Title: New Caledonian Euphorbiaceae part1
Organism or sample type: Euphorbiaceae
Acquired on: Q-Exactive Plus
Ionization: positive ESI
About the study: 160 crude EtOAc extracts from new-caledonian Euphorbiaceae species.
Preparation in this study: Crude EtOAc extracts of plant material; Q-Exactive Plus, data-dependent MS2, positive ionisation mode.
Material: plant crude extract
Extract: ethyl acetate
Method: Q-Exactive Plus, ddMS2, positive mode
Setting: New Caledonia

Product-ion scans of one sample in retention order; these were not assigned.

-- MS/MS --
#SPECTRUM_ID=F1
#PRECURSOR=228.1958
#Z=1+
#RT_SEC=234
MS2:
(55.0549 | 23)
(67.0548 | 40)
(69.0705 | 25)
(81.0704 | 46)
(83.0859 | 43)
(95.0859 | 100)
(97.1014 | 26)
(109.1013 | 69)
(119.0855 | 12)
(175.1479 | 20)

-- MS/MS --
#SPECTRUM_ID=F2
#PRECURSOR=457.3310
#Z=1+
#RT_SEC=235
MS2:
(95.0859 | 68)
(107.0857 | 66)
(119.0856 | 57)
(121.1014 | 70)
(133.1010 | 59)
(145.1011 | 57)
(201.1274 | 100)
(205.1578 | 62)
(215.1430 | 70)
(219.1377 | 59)

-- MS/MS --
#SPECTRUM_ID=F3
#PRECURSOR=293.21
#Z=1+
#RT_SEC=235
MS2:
(67.0548 | 40)
(81.0703 | 49)
(93.0702 | 41)
(95.0494 | 92)
(95.0859 | 43)
(107.0857 | 42)
(119.0856 | 33)
(151.1116 | 72)
(163.1116 | 39)
(293.2104 | 100)

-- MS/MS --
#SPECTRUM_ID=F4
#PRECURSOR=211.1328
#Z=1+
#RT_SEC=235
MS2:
(55.0549 | 27)
(67.0548 | 27)
(79.0547 | 22)
(81.0339 | 100)
(81.0703 | 33)
(83.0496 | 45)
(83.0859 | 45)
(91.0545 | 25)
(95.0494 | 35)
(119.0856 | 23)

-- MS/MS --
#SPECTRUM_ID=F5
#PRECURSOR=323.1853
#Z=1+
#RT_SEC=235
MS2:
(67.0548 | 38)
(81.0704 | 32)
(109.1013 | 42)
(111.0441 | 33)
(119.0855 | 27)
(133.1012 | 86)
(151.1115 | 56)
(153.0542 | 100)
(277.1794 | 31)
(287.1632 | 30)

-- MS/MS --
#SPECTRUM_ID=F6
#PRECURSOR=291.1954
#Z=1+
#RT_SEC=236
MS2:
(67.0548 | 71)
(81.0701 | 87)
(93.0703 | 79)
(107.0856 | 74)
(119.0855 | 82)
(133.1010 | 99)
(135.0804 | 92)
(149.0958 | 82)
(161.0960 | 100)
(273.1840 | 90)

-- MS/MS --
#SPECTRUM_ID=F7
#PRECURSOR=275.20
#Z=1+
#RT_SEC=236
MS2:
(81.0704 | 42)
(91.0546 | 48)
(95.0859 | 34)
(105.0701 | 81)
(119.0856 | 83)
(133.1011 | 100)
(145.1010 | 34)
(147.1166 | 81)
(159.1167 | 33)
(275.2003 | 91)

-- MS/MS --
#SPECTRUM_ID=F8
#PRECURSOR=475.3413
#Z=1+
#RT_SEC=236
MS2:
(69.0704 | 45)
(95.0494 | 51)
(95.0859 | 53)
(99.0443 | 100)
(107.0858 | 43)
(109.1014 | 51)
(115.0755 | 51)
(121.1012 | 54)
(133.1010 | 47)
(159.1166 | 58)

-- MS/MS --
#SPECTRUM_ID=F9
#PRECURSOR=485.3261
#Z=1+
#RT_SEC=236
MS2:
(121.1012 | 42)
(133.1011 | 25)
(159.1168 | 35)
(173.1324 | 31)
(175.1476 | 31)
(177.1636 | 38)
(187.1479 | 96)
(189.1637 | 31)
(205.1584 | 100)
(233.1534 | 39)

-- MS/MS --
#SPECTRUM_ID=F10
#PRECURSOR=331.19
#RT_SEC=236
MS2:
(95.0496 | 16)
(95.0857 | 20)
(109.1015 | 17)
(119.0862 | 17)
(121.1016 | 21)
(131.0851 | 16)
(285.8517 | 22)
(299.0182 | 23)
(308.8979 | 19)
(331.1856 | 100)

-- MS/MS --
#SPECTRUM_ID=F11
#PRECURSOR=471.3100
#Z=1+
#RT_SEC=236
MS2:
(95.0859 | 93)
(107.0856 | 100)
(109.1014 | 60)
(119.0856 | 69)
(121.1011 | 98)
(133.1013 | 76)
(159.1166 | 73)
(187.1479 | 73)
(205.1582 | 73)
(233.1175 | 60)

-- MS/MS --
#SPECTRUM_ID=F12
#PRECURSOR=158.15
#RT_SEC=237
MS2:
(55.9351 | 64)
(97.0079 | 33)
(102.0916 | 36)
(106.9921 | 79)
(117.9595 | 23)
(125.0025 | 100)
(128.9507 | 77)
(135.9452 | 37)
(146.9611 | 26)
(158.1538 | 82)

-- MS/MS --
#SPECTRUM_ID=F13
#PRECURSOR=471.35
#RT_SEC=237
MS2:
(107.0858 | 32)
(119.0856 | 45)
(121.1014 | 37)
(159.1168 | 34)
(161.1324 | 35)
(177.1637 | 39)
(187.1479 | 46)
(189.1637 | 46)
(201.1638 | 61)
(205.1586 | 100)

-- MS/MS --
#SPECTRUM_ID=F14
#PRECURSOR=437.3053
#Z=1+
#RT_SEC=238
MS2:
(121.1013 | 9)
(163.1116 | 11)
(177.1637 | 9)
(189.1635 | 25)
(205.1586 | 11)
(217.1222 | 100)
(218.1253 | 10)
(219.1378 | 11)
(231.1378 | 95)
(232.1413 | 11)

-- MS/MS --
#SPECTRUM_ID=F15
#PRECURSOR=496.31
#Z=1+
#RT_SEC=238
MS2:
(244.1066 | 12)
(245.1138 | 8)
(257.1140 | 8)
(258.1189 | 2)
(273.1818 | 5)
(274.1868 | 2)
(396.2266 | 9)
(397.2307 | 4)
(477.2986 | 3)
(496.3115 | 100)

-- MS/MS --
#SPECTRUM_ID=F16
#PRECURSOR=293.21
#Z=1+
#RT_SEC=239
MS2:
(67.0549 | 29)
(71.0861 | 25)
(81.0703 | 30)
(93.0702 | 26)
(95.0494 | 35)
(95.0858 | 34)
(107.0858 | 28)
(119.0857 | 21)
(151.1116 | 100)
(293.2107 | 65)

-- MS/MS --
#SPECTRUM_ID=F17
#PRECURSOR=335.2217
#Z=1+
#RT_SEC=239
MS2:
(93.0702 | 53)
(95.0859 | 66)
(107.0858 | 100)
(109.0650 | 74)
(119.0857 | 57)
(121.1012 | 86)
(133.1013 | 76)
(135.0802 | 59)
(159.1169 | 58)
(201.1275 | 52)

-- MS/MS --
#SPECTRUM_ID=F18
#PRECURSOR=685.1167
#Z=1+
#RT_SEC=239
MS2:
(401.0264 | 9)
(417.0606 | 28)
(447.0675 | 16)
(449.0474 | 10)
(621.0628 | 23)
(624.0501 | 14)
(639.0737 | 100)
(640.0779 | 20)
(655.0702 | 25)
(685.1121 | 14)

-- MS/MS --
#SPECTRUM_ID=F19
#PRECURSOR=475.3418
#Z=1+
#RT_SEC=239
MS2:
(95.0496 | 47)
(95.0859 | 54)
(97.0653 | 44)
(99.0444 | 100)
(107.0857 | 47)
(109.1014 | 54)
(115.0756 | 56)
(121.1013 | 54)
(133.1013 | 48)
(159.1167 | 67)

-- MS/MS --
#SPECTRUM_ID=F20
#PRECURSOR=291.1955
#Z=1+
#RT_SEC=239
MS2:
(81.0704 | 100)
(93.0702 | 68)
(107.0858 | 78)
(109.0651 | 67)
(119.0856 | 79)
(131.0854 | 64)
(135.0805 | 97)
(145.1010 | 67)
(149.0960 | 70)
(273.1845 | 74)

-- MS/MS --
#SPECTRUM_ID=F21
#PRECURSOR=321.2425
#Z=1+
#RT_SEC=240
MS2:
(95.0859 | 44)
(109.1014 | 82)
(127.1116 | 39)
(131.0857 | 44)
(135.1168 | 51)
(145.1011 | 37)
(159.1167 | 55)
(173.1324 | 66)
(267.2107 | 65)
(285.2209 | 100)

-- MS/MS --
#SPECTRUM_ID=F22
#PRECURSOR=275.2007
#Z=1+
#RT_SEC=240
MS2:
(67.0549 | 33)
(81.0704 | 49)
(91.0546 | 48)
(95.0859 | 38)
(105.0702 | 91)
(119.0856 | 87)
(133.1012 | 100)
(145.1010 | 43)
(147.1168 | 71)
(275.2004 | 88)

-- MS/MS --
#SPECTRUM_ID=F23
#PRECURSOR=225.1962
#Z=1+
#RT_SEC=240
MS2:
(61.0402 | 9)
(83.0859 | 13)
(100.1124 | 80)
(143.1178 | 17)
(225.1960 | 100)

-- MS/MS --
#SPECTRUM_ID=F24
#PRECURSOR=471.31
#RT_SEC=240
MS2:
(95.0860 | 43)
(107.0856 | 43)
(109.1014 | 45)
(119.0855 | 59)
(121.1013 | 55)
(133.1010 | 45)
(147.1166 | 41)
(163.0388 | 100)
(187.1481 | 41)
(205.1587 | 74)

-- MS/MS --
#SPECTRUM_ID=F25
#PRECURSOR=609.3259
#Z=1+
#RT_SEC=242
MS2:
(114.0915 | 44)
(161.0572 | 100)
(177.0886 | 29)
(193.0833 | 17)
(245.1147 | 96)
(259.1303 | 17)
(261.1094 | 59)
(277.1411 | 25)
(327.1563 | 18)
(345.1665 | 41)

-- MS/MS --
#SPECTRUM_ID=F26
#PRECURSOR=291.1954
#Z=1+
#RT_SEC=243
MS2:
(79.0548 | 41)
(81.0704 | 54)
(107.0857 | 37)
(109.0650 | 43)
(117.0701 | 37)
(119.0856 | 55)
(131.0855 | 46)
(135.0804 | 100)
(145.1012 | 47)
(147.0803 | 52)

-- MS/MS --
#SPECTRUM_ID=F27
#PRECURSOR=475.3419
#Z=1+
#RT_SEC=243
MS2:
(135.0804 | 17)
(173.1324 | 20)
(175.1116 | 14)
(177.1273 | 37)
(189.1636 | 16)
(201.1273 | 92)
(203.1429 | 26)
(215.1429 | 63)
(219.1378 | 100)
(233.1536 | 15)

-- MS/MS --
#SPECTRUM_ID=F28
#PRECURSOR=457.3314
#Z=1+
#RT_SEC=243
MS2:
(95.0858 | 32)
(109.1014 | 43)
(121.1011 | 29)
(173.1323 | 34)
(201.1272 | 81)
(215.1431 | 50)
(219.1377 | 100)
(421.3098 | 27)
(439.3216 | 35)
(457.3340 | 31)

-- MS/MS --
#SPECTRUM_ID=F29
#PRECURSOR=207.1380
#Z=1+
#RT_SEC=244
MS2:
(67.0548 | 15)
(79.0547 | 29)
(81.0703 | 15)
(91.0546 | 22)
(93.0702 | 100)
(105.0701 | 16)
(115.9642 | 12)
(119.0856 | 11)
(147.1167 | 63)
(171.1166 | 17)

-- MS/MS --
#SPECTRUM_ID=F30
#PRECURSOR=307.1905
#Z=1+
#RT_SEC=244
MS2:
(57.0342 | 67)
(64.0440 | 68)
(67.0548 | 70)
(81.0704 | 94)
(83.0496 | 78)
(95.0858 | 74)
(111.0442 | 96)
(121.0648 | 75)
(163.0752 | 62)
(289.1798 | 100)

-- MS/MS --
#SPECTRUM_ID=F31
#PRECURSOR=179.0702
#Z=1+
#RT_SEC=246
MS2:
(81.0340 | 14)
(91.0546 | 27)
(93.0702 | 11)
(119.0493 | 17)
(123.0805 | 26)
(133.0647 | 24)
(137.0596 | 9)
(145.0332 | 18)
(151.0752 | 91)
(179.0702 | 100)

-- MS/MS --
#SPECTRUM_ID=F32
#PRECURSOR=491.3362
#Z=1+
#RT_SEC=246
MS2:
(81.0703 | 19)
(95.0859 | 100)
(113.0963 | 67)
(121.1013 | 14)
(137.0596 | 18)
(141.0909 | 45)
(217.1224 | 17)
(375.2527 | 18)
(437.3043 | 21)
(455.3155 | 21)

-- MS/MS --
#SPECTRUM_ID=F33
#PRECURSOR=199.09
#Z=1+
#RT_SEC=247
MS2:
(124.0838 | 4)
(134.0681 | 5)
(151.0753 | 8)
(152.0786 | 40)
(153.0805 | 5)
(156.0735 | 13)
(180.0735 | 100)
(181.0754 | 19)

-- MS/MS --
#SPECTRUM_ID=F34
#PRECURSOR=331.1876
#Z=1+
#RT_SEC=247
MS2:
(114.0914 | 9)
(221.1148 | 100)
(222.1186 | 9)
(267.0176 | 33)
(268.0147 | 11)
(269.0100 | 6)
(287.0207 | 6)
(289.0209 | 6)
(299.0181 | 7)
(331.1870 | 70)

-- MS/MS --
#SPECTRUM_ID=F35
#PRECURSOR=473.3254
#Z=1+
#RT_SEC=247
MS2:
(81.0704 | 35)
(95.0859 | 100)
(107.0859 | 29)
(109.1014 | 28)
(113.0964 | 45)
(119.0857 | 29)
(121.1014 | 28)
(133.1013 | 30)
(159.1168 | 50)
(217.1221 | 28)

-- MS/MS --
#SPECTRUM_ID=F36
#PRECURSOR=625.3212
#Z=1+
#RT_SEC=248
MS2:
(63.9341 | 11)
(109.0262 | 7)
(161.0573 | 100)
(189.0886 | 22)
(243.0995 | 10)
(261.1097 | 68)
(262.1127 | 6)
(327.1564 | 18)
(361.1624 | 14)
(427.2082 | 6)

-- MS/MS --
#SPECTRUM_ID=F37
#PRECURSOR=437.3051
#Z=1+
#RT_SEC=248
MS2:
(109.1015 | 34)
(119.0856 | 36)
(121.1013 | 49)
(133.1012 | 41)
(175.1115 | 35)
(189.1273 | 42)
(189.1635 | 53)
(199.1117 | 67)
(217.1221 | 100)
(231.1377 | 45)

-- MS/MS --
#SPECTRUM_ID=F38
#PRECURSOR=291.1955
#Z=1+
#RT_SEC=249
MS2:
(55.0549 | 45)
(67.0548 | 50)
(79.0547 | 51)
(81.0704 | 76)
(97.1015 | 55)
(107.0858 | 46)
(119.0856 | 100)
(145.1012 | 54)
(147.0803 | 87)
(269.0102 | 45)

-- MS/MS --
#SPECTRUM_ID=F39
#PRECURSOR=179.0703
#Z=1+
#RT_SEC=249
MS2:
(81.0340 | 14)
(91.0547 | 29)
(93.0703 | 12)
(119.0492 | 15)
(123.0806 | 30)
(133.0648 | 28)
(145.0334 | 27)
(151.0753 | 98)
(155.9747 | 15)
(179.0705 | 100)

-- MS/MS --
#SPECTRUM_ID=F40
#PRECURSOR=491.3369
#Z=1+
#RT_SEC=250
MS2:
(81.0703 | 21)
(95.0859 | 100)
(109.1014 | 20)
(113.0963 | 64)
(121.1012 | 22)
(133.1013 | 22)
(139.0753 | 19)
(141.0910 | 45)
(455.3163 | 22)
(473.3278 | 23)

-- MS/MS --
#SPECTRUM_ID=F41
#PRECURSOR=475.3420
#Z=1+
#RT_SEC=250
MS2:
(63.9978 | 12)
(95.0858 | 17)
(159.1165 | 14)
(173.1324 | 14)
(177.1272 | 19)
(189.1272 | 13)
(201.1273 | 100)
(202.1309 | 18)
(215.1429 | 35)
(219.1379 | 46)

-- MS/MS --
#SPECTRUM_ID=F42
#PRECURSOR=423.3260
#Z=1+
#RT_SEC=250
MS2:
(107.0859 | 54)
(121.1014 | 65)
(159.1168 | 55)
(175.1482 | 58)
(177.1639 | 76)
(185.1325 | 62)
(187.1483 | 65)
(199.1481 | 77)
(205.1588 | 100)
(217.1590 | 85)

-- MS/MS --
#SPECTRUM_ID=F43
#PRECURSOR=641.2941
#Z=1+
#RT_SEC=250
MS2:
(177.0309 | 58)
(275.1036 | 10)
(277.0835 | 100)
(309.1094 | 49)
(343.1276 | 11)
(377.1345 | 60)
(409.1625 | 11)
(477.1848 | 15)
(535.5258 | 11)
(637.3881 | 10)

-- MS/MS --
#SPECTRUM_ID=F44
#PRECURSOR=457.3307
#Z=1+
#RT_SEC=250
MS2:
(95.0858 | 36)
(107.0859 | 35)
(109.1014 | 42)
(121.1011 | 41)
(133.1012 | 38)
(137.0959 | 39)
(189.1270 | 58)
(201.1272 | 100)
(215.1431 | 40)
(219.1375 | 84)

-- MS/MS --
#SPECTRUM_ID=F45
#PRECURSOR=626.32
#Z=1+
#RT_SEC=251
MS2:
(161.0573 | 100)
(162.0606 | 13)
(189.0885 | 22)
(193.0834 | 26)
(259.1302 | 29)
(261.1097 | 58)
(262.1132 | 13)
(293.1362 | 11)
(327.1564 | 11)
(361.1628 | 14)

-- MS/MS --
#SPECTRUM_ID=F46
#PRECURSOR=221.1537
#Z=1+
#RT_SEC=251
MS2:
(79.0548 | 31)
(81.0704 | 41)
(93.0703 | 100)
(95.0495 | 19)
(95.0859 | 20)
(105.0702 | 28)
(107.0858 | 87)
(119.0857 | 26)
(161.1324 | 38)
(221.1535 | 30)

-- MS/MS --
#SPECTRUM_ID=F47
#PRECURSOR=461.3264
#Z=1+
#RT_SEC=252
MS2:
(121.1013 | 18)
(133.1011 | 18)
(159.1167 | 19)
(173.1324 | 19)
(205.1222 | 100)
(207.1380 | 27)
(219.1379 | 34)
(407.2945 | 23)
(425.3058 | 24)
(443.3156 | 41)

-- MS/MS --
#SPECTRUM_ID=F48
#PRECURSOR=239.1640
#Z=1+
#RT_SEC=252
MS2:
(67.0548 | 42)
(81.0703 | 84)
(91.0546 | 48)
(93.0701 | 100)
(95.0494 | 90)
(95.0858 | 70)
(97.0651 | 58)
(105.0699 | 58)
(107.0493 | 43)
(107.0857 | 65)

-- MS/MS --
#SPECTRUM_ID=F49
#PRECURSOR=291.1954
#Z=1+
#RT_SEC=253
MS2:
(67.0549 | 53)
(81.0704 | 74)
(93.0702 | 59)
(105.0702 | 60)
(107.0858 | 57)
(109.0651 | 60)
(119.0857 | 63)
(135.0804 | 100)
(149.0961 | 57)
(291.1948 | 64)

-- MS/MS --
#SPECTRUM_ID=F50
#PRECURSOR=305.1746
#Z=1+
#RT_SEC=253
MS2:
(57.0342 | 100)
(81.0704 | 37)
(95.0494 | 41)
(109.0651 | 77)
(135.0804 | 42)
(151.0752 | 36)
(161.0595 | 34)
(175.0753 | 68)
(287.1641 | 34)
(305.1765 | 60)

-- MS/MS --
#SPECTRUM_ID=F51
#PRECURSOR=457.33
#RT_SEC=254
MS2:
(95.0858 | 42)
(109.1014 | 44)
(121.1014 | 42)
(133.1012 | 41)
(135.1168 | 41)
(201.1273 | 69)
(219.1378 | 100)
(255.2106 | 44)
(273.2212 | 51)
(457.3340 | 59)

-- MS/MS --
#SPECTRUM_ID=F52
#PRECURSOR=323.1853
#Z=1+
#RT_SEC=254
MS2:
(57.0342 | 100)
(63.9116 | 48)
(95.0495 | 60)
(97.1015 | 50)
(107.0858 | 56)
(109.0652 | 71)
(135.0802 | 53)
(137.0598 | 95)
(149.0232 | 50)
(151.0754 | 61)

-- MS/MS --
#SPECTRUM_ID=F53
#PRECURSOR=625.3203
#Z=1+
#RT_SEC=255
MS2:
(63.9543 | 35)
(135.0415 | 18)
(161.0571 | 100)
(175.0728 | 15)
(189.0885 | 24)
(193.0833 | 81)
(243.0987 | 15)
(259.1301 | 47)
(261.1093 | 57)
(293.1358 | 15)

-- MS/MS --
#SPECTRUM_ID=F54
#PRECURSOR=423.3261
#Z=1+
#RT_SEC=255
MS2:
(95.0859 | 61)
(107.0857 | 46)
(121.1013 | 50)
(133.1012 | 46)
(185.1324 | 100)
(187.1479 | 64)
(199.1479 | 67)
(203.1429 | 49)
(205.1587 | 61)
(217.1587 | 54)

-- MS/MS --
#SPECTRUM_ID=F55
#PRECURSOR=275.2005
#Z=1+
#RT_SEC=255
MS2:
(81.0703 | 38)
(91.0546 | 49)
(95.0858 | 33)
(105.0702 | 86)
(107.0859 | 33)
(119.0857 | 79)
(133.1012 | 89)
(145.1010 | 41)
(147.1167 | 83)
(275.2003 | 100)

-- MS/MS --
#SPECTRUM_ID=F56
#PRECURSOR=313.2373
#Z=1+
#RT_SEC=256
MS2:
(67.0549 | 58)
(69.0705 | 82)
(81.0704 | 98)
(93.0703 | 100)
(95.0859 | 92)
(97.1015 | 60)
(109.1013 | 79)
(121.1014 | 99)
(137.0961 | 83)
(139.1116 | 57)

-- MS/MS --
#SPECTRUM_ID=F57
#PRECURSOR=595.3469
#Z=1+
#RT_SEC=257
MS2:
(114.0915 | 29)
(161.0574 | 48)
(195.0990 | 53)
(203.1046 | 41)
(229.1200 | 100)
(329.1712 | 51)
(331.1874 | 72)
(363.2143 | 55)
(429.2589 | 32)
(431.2389 | 45)

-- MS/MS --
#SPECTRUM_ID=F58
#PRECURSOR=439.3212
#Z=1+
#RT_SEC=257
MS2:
(95.0860 | 7)
(109.1014 | 8)
(133.1014 | 8)
(189.1637 | 9)
(199.1120 | 8)
(201.1275 | 100)
(202.1308 | 9)
(203.1432 | 10)
(215.1431 | 38)
(439.3216 | 7)

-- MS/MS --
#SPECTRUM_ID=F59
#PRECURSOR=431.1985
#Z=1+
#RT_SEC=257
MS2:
(195.0917 | 10)
(220.0870 | 100)
(221.0900 | 10)
(237.1136 | 22)
(313.1447 | 54)
(314.1483 | 7)
(431.1979 | 90)

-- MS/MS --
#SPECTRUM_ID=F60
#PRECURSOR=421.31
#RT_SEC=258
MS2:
(109.1014 | 11)
(121.1014 | 15)
(133.1012 | 11)
(173.1323 | 14)
(187.1481 | 21)
(199.1116 | 16)
(201.1273 | 100)
(203.1430 | 17)
(215.1430 | 52)
(421.3100 | 12)

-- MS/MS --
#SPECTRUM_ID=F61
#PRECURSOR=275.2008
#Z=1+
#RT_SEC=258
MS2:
(81.0704 | 41)
(91.0547 | 47)
(95.0861 | 34)
(105.0702 | 77)
(107.0859 | 38)
(119.0859 | 79)
(133.1013 | 97)
(145.1013 | 35)
(147.1169 | 72)
(275.2007 | 100)

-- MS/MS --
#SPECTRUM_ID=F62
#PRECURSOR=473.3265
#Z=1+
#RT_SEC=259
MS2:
(95.0860 | 94)
(107.0859 | 72)
(109.1015 | 68)
(121.1015 | 100)
(133.1012 | 81)
(159.1172 | 66)
(173.1329 | 68)
(187.1484 | 63)
(189.1275 | 78)
(217.1224 | 75)

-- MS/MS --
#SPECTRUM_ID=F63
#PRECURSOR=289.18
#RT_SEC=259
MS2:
(55.0551 | 7)
(57.0344 | 20)
(67.0550 | 7)
(119.0860 | 11)
(135.0808 | 10)
(147.0807 | 9)
(159.0808 | 27)
(233.1541 | 9)
(271.1698 | 13)
(289.1804 | 100)

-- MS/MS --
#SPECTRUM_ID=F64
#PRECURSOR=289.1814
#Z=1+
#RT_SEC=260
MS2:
(57.0345 | 27)
(67.0552 | 14)
(79.0551 | 12)
(81.0708 | 14)
(119.0863 | 20)
(135.0812 | 20)
(147.0812 | 14)
(159.0813 | 31)
(271.1706 | 16)
(289.1811 | 100)

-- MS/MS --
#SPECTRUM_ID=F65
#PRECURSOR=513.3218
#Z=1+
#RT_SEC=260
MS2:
(315.2320 | 3)
(469.3306 | 2)
(471.3102 | 54)
(472.3132 | 11)
(485.3250 | 3)
(513.3214 | 100)

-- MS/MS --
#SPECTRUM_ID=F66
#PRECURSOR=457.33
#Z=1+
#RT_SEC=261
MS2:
(95.0860 | 34)
(107.0860 | 29)
(109.1016 | 29)
(119.0859 | 30)
(121.1016 | 34)
(133.1015 | 26)
(173.1327 | 26)
(201.1275 | 100)
(203.1430 | 32)
(215.1431 | 38)

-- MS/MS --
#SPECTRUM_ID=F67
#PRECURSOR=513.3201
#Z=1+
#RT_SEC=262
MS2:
(315.2304 | 6)
(441.2979 | 3)
(471.3089 | 70)
(472.3124 | 47)
(473.3153 | 5)
(485.3246 | 5)
(486.3286 | 3)
(513.3196 | 100)

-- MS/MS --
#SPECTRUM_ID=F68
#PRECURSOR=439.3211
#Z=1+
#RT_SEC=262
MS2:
(107.0858 | 15)
(121.1013 | 15)
(133.1012 | 12)
(159.1167 | 12)
(163.1480 | 13)
(173.1325 | 14)
(187.1481 | 35)
(189.1635 | 11)
(201.1273 | 100)
(215.1430 | 48)

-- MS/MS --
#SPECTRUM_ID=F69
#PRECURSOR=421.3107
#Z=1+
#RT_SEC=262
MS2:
(119.0856 | 8)
(121.1013 | 11)
(133.1012 | 9)
(159.1167 | 11)
(173.1325 | 16)
(187.1481 | 41)
(189.1636 | 9)
(201.1273 | 100)
(202.1306 | 10)
(215.1430 | 54)

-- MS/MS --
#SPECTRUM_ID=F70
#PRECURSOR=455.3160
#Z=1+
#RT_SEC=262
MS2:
(95.0860 | 13)
(107.0859 | 14)
(109.1015 | 12)
(121.1015 | 15)
(133.1013 | 11)
(189.1274 | 12)
(203.1067 | 23)
(217.1225 | 100)
(231.1381 | 32)
(455.3155 | 14)

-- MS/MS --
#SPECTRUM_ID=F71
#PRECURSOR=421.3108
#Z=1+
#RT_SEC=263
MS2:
(121.1014 | 13)
(133.1013 | 10)
(159.1168 | 12)
(173.1325 | 19)
(187.1482 | 43)
(188.1516 | 10)
(201.1274 | 100)
(202.1307 | 24)
(215.1431 | 53)
(216.1465 | 15)

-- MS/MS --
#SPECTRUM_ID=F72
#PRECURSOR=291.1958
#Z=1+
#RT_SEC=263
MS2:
(79.0548 | 68)
(81.0705 | 100)
(93.0703 | 81)
(107.0860 | 76)
(119.0859 | 82)
(131.0857 | 77)
(135.0805 | 87)
(147.0804 | 88)
(149.0963 | 72)
(291.1957 | 82)

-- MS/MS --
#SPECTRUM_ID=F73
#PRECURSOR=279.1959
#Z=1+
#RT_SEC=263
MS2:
(67.0549 | 41)
(81.0705 | 59)
(83.0498 | 49)
(95.0860 | 58)
(107.0860 | 30)
(109.0651 | 75)
(109.1016 | 50)
(123.0807 | 100)
(237.1489 | 29)
(279.1957 | 45)

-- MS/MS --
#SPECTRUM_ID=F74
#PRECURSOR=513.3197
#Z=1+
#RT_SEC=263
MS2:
(315.2279 | 3)
(441.2968 | 3)
(471.3080 | 54)
(472.3122 | 13)
(485.3232 | 4)
(513.3192 | 100)

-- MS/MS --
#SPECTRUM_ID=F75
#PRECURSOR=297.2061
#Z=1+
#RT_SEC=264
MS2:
(81.0704 | 36)
(83.0496 | 35)
(95.0859 | 35)
(109.0652 | 48)
(109.1015 | 38)
(123.0806 | 100)
(127.0755 | 44)
(133.1014 | 24)
(137.0962 | 24)
(279.1955 | 49)

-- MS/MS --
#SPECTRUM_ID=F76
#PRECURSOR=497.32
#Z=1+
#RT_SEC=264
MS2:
(226.0930 | 3)
(240.1113 | 4)
(241.1161 | 3)
(463.2764 | 10)
(464.2833 | 10)
(465.2885 | 3)
(469.3286 | 2)
(478.3015 | 14)
(479.3066 | 10)
(497.3237 | 100)

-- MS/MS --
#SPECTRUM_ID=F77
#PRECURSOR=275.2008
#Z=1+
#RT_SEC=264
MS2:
(81.0704 | 38)
(91.0547 | 44)
(93.0704 | 38)
(95.0860 | 36)
(105.0703 | 75)
(107.0858 | 37)
(119.0857 | 80)
(133.1012 | 89)
(147.1168 | 83)
(275.2005 | 100)

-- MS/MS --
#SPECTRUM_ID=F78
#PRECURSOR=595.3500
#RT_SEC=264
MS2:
(114.0916 | 100)
(115.0949 | 7)
(161.0579 | 7)
(195.0994 | 13)
(209.1652 | 12)
(228.1594 | 28)
(229.1197 | 7)
(322.2479 | 8)
(341.2445 | 9)
(363.2146 | 21)

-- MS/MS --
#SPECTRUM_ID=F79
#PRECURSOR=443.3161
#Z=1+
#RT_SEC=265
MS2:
(81.0704 | 54)
(95.0860 | 100)
(107.0858 | 55)
(109.1015 | 80)
(119.0858 | 64)
(121.1015 | 75)
(133.1012 | 76)
(147.1170 | 49)
(159.1169 | 55)
(205.1588 | 85)

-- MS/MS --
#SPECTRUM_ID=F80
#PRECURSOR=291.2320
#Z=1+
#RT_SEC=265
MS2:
(67.0549 | 15)
(79.0548 | 11)
(81.0704 | 16)
(93.0703 | 13)
(95.0859 | 12)
(107.0859 | 15)
(109.1015 | 100)
(119.0858 | 15)
(121.1013 | 20)
(123.1170 | 15)

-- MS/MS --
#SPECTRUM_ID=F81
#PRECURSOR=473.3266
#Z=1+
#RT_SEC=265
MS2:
(95.0860 | 61)
(107.0859 | 53)
(109.1014 | 61)
(119.0858 | 38)
(121.1014 | 55)
(133.1013 | 52)
(135.1169 | 37)
(145.1011 | 38)
(217.1224 | 50)
(473.3265 | 100)

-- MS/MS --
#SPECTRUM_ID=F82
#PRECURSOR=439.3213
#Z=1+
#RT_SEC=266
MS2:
(63.9585 | 19)
(95.0859 | 23)
(107.0859 | 20)
(121.1014 | 21)
(133.1015 | 17)
(159.1169 | 17)
(173.1326 | 22)
(187.1481 | 41)
(201.1274 | 100)
(215.1432 | 42)

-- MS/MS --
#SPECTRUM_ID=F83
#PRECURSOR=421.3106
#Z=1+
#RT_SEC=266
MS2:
(109.1015 | 9)
(119.0857 | 10)
(121.1013 | 13)
(133.1012 | 12)
(159.1168 | 13)
(173.1326 | 20)
(187.1481 | 41)
(189.1637 | 10)
(201.1274 | 100)
(215.1430 | 52)

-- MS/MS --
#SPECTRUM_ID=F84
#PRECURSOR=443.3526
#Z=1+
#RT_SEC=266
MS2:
(95.0860 | 19)
(107.0858 | 15)
(109.1014 | 14)
(119.0856 | 13)
(121.1014 | 15)
(145.1012 | 13)
(175.1482 | 13)
(187.1482 | 35)
(201.1637 | 30)
(205.1588 | 100)

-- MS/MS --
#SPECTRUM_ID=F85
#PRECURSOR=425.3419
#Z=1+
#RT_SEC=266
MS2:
(95.0859 | 40)
(109.1015 | 32)
(121.1014 | 32)
(175.1482 | 39)
(187.1481 | 100)
(201.1638 | 55)
(203.1431 | 33)
(205.1587 | 48)
(213.1638 | 41)
(425.3423 | 34)

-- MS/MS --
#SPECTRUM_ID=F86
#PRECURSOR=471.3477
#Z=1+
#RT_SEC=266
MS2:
(95.0859 | 39)
(109.1015 | 40)
(119.0857 | 36)
(121.1015 | 44)
(133.1013 | 41)
(161.1324 | 36)
(187.1482 | 69)
(189.1639 | 51)
(201.1641 | 100)
(205.1588 | 35)

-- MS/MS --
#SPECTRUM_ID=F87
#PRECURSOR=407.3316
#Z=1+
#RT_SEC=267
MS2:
(95.0860 | 38)
(107.0859 | 24)
(109.1015 | 23)
(145.1013 | 22)
(159.1169 | 25)
(175.1483 | 22)
(187.1483 | 100)
(201.1640 | 74)
(203.1434 | 30)
(407.3315 | 27)

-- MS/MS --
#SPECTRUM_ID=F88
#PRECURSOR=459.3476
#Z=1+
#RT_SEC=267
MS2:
(95.0860 | 31)
(109.1015 | 20)
(133.1014 | 11)
(185.1326 | 11)
(203.1433 | 100)
(204.1466 | 11)
(217.1588 | 23)
(423.3264 | 25)
(441.3371 | 42)
(442.3400 | 11)

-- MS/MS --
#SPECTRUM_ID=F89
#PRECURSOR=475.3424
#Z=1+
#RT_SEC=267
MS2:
(95.0860 | 11)
(121.1015 | 12)
(133.1015 | 10)
(173.1325 | 13)
(201.1276 | 100)
(202.1308 | 10)
(203.1433 | 14)
(215.1433 | 31)
(219.1381 | 85)
(457.3321 | 22)

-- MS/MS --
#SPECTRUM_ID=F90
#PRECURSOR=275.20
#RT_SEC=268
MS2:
(81.0705 | 41)
(91.0548 | 46)
(105.0703 | 71)
(107.0859 | 32)
(119.0858 | 78)
(131.0857 | 30)
(133.1013 | 80)
(145.1013 | 37)
(147.1169 | 79)
(275.2010 | 100)

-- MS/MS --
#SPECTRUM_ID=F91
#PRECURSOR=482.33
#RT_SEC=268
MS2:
(114.0917 | 26)
(115.0954 | 2)
(209.1651 | 2)
(228.1597 | 4)
(341.2441 | 1)
(482.3336 | 100)

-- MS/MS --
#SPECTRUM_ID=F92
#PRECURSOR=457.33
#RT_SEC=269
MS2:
(95.0860 | 81)
(109.1015 | 79)
(119.0857 | 86)
(121.1013 | 77)
(133.1014 | 75)
(159.1170 | 78)
(173.1326 | 72)
(187.1483 | 74)
(201.1275 | 75)
(219.1383 | 100)

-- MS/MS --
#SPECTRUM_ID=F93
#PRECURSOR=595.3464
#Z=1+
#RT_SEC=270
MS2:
(114.0915 | 36)
(165.0881 | 23)
(193.1203 | 28)
(208.1063 | 28)
(249.1463 | 26)
(261.1463 | 35)
(263.1249 | 94)
(279.1565 | 23)
(363.2141 | 100)
(463.2645 | 23)

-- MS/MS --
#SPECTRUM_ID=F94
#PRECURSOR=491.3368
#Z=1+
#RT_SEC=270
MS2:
(95.0859 | 100)
(107.0857 | 31)
(109.1013 | 35)
(113.0962 | 58)
(121.1012 | 29)
(133.1013 | 30)
(141.0909 | 49)
(201.1635 | 27)
(205.1583 | 29)
(455.3159 | 26)

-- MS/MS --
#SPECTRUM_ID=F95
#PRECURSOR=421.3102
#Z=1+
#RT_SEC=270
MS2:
(119.0856 | 25)
(121.1013 | 22)
(133.1011 | 23)
(145.1010 | 19)
(159.1166 | 25)
(173.1325 | 28)
(187.1480 | 54)
(201.1272 | 100)
(215.1429 | 61)
(421.3099 | 21)

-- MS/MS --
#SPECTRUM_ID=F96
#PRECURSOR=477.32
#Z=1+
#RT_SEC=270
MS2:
(95.0858 | 17)
(107.0855 | 16)
(109.1012 | 15)
(133.1013 | 15)
(413.3064 | 23)
(417.2996 | 77)
(418.3022 | 18)
(431.3154 | 100)
(432.3182 | 22)
(459.3093 | 21)

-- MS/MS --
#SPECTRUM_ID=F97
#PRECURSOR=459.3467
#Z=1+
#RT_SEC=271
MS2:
(95.0860 | 32)
(107.0858 | 14)
(109.1015 | 29)
(111.0807 | 14)
(203.1431 | 100)
(217.1587 | 26)
(417.3004 | 28)
(423.3269 | 26)
(431.3152 | 28)
(441.3373 | 38)

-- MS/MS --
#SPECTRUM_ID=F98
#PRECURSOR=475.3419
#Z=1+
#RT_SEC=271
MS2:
(63.9233 | 78)
(95.0860 | 62)
(109.1014 | 73)
(119.0856 | 70)
(121.1012 | 71)
(133.1010 | 65)
(159.1169 | 83)
(161.1324 | 79)
(187.1480 | 78)
(205.1584 | 100)

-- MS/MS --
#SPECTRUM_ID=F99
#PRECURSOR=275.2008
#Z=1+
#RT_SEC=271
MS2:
(81.0703 | 43)
(91.0546 | 43)
(95.0859 | 36)
(105.0701 | 75)
(119.0857 | 73)
(133.1012 | 89)
(145.1011 | 36)
(147.1168 | 69)
(159.1167 | 45)
(275.2005 | 100)

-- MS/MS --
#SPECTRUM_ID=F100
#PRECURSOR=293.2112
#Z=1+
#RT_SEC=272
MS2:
(67.0548 | 37)
(71.0861 | 70)
(81.0703 | 40)
(93.0703 | 44)
(95.0495 | 50)
(95.0859 | 40)
(107.0494 | 49)
(151.1116 | 100)
(163.1116 | 53)
(177.1273 | 49)

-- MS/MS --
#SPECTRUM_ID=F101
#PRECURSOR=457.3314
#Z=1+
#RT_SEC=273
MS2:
(95.0860 | 72)
(109.1013 | 71)
(121.1014 | 74)
(133.1011 | 65)
(147.1167 | 81)
(173.1324 | 64)
(187.1479 | 67)
(201.1272 | 81)
(203.1432 | 67)
(219.1381 | 100)

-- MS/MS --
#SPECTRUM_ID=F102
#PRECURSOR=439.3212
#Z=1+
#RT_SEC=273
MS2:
(95.0859 | 67)
(107.0858 | 50)
(119.0856 | 51)
(121.1013 | 56)
(133.1012 | 48)
(159.1167 | 49)
(173.1325 | 49)
(187.1481 | 62)
(201.1274 | 100)
(215.1430 | 63)

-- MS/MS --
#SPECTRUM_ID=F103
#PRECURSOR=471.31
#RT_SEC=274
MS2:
(95.0859 | 32)
(107.0859 | 28)
(109.1014 | 33)
(119.0857 | 30)
(121.1011 | 37)
(133.1014 | 37)
(145.1012 | 26)
(187.1479 | 26)
(217.1222 | 27)
(471.3088 | 100)

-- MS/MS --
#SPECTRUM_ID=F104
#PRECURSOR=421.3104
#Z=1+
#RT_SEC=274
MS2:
(107.0858 | 16)
(119.0856 | 19)
(121.1014 | 18)
(133.1010 | 18)
(159.1167 | 21)
(173.1324 | 27)
(187.1480 | 45)
(201.1273 | 100)
(215.1430 | 61)
(421.3103 | 16)

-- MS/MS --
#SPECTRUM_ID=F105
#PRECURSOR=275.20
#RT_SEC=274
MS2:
(81.0707 | 40)
(91.0550 | 43)
(93.0706 | 35)
(95.0864 | 33)
(105.0706 | 73)
(119.0862 | 78)
(133.1018 | 99)
(145.1019 | 34)
(147.1175 | 69)
(275.2018 | 100)

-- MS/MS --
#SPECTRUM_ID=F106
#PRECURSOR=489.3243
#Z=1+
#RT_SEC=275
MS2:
(95.0867 | 87)
(107.0867 | 100)
(109.1024 | 85)
(119.0868 | 73)
(121.1022 | 95)
(133.1022 | 80)
(159.1179 | 80)
(175.1132 | 86)
(187.1134 | 68)
(217.1238 | 80)

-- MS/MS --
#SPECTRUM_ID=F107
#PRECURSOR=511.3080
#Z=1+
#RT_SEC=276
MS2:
(63.9129 | 34)
(185.0568 | 14)
(259.1667 | 24)
(260.1733 | 16)
(407.2177 | 23)
(422.2421 | 100)
(423.2496 | 17)
(465.2967 | 18)
(479.2772 | 20)
(511.3037 | 62)

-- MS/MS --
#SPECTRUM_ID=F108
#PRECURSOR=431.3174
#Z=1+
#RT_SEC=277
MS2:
(119.0860 | 22)
(145.1015 | 20)
(151.1121 | 26)
(161.1328 | 24)
(173.1328 | 25)
(191.1434 | 26)
(193.1228 | 23)
(201.1643 | 42)
(207.1383 | 27)
(221.1541 | 100)

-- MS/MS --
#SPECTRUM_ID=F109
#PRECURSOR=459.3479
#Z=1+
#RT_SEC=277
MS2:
(95.0860 | 51)
(109.1016 | 53)
(119.0860 | 26)
(121.1016 | 30)
(133.1014 | 28)
(201.1278 | 30)
(203.1435 | 100)
(217.1589 | 33)
(423.3275 | 35)
(441.3391 | 35)

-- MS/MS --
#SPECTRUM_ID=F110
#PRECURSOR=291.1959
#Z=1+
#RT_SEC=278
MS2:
(79.0548 | 24)
(81.0704 | 28)
(93.0703 | 32)
(107.0859 | 41)
(109.0651 | 53)
(119.0856 | 26)
(135.0806 | 100)
(149.0962 | 30)
(273.1848 | 26)
(291.1956 | 25)

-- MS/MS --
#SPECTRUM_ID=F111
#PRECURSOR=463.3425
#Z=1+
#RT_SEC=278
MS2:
(63.9005 | 37)
(95.0860 | 97)
(109.1016 | 47)
(121.1014 | 100)
(133.1014 | 66)
(201.1641 | 38)
(205.1586 | 55)
(255.2101 | 46)
(273.2200 | 37)
(409.3106 | 39)

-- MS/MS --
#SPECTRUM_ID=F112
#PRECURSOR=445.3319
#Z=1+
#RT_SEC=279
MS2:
(95.0860 | 74)
(107.0859 | 29)
(109.1015 | 47)
(121.1014 | 100)
(123.1171 | 29)
(133.1013 | 59)
(135.1170 | 35)
(201.1637 | 32)
(205.1589 | 43)
(255.2108 | 33)

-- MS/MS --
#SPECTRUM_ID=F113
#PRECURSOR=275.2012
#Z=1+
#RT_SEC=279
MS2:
(81.0706 | 41)
(91.0548 | 51)
(93.0704 | 33)
(95.0861 | 35)
(105.0704 | 83)
(119.0859 | 80)
(133.1014 | 100)
(145.1014 | 33)
(147.1171 | 80)
(275.2010 | 92)

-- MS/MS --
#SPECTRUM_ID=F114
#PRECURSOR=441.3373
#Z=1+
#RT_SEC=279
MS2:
(95.0860 | 35)
(107.0861 | 26)
(109.1016 | 27)
(119.0860 | 26)
(121.1015 | 33)
(175.1484 | 27)
(203.1433 | 100)
(205.1589 | 75)
(217.1590 | 42)
(423.3269 | 51)

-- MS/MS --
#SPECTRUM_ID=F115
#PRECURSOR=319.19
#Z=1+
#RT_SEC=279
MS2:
(63.9146 | 33)
(93.0705 | 34)
(95.0859 | 37)
(99.0448 | 42)
(121.1015 | 100)
(135.0804 | 48)
(143.0855 | 49)
(153.0910 | 70)
(159.1170 | 44)
(201.1273 | 43)

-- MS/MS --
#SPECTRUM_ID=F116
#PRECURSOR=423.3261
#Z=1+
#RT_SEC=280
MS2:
(95.0859 | 67)
(119.0857 | 78)
(121.1014 | 72)
(145.1012 | 56)
(187.1481 | 91)
(201.1639 | 66)
(203.1434 | 86)
(205.1589 | 60)
(217.1588 | 77)
(423.3273 | 100)

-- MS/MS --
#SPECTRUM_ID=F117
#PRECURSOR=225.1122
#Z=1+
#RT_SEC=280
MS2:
(161.0960 | 7)
(165.0910 | 7)
(175.0753 | 23)
(176.0825 | 6)
(179.1065 | 16)
(189.0910 | 6)
(192.0780 | 11)
(207.1015 | 100)
(208.1049 | 10)
(225.1119 | 42)

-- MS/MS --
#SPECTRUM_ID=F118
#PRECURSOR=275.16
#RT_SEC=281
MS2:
(81.0703 | 44)
(91.0545 | 46)
(93.0702 | 34)
(95.0859 | 33)
(105.0701 | 90)
(107.0857 | 29)
(119.0856 | 78)
(133.1011 | 100)
(145.1011 | 31)
(147.1167 | 77)
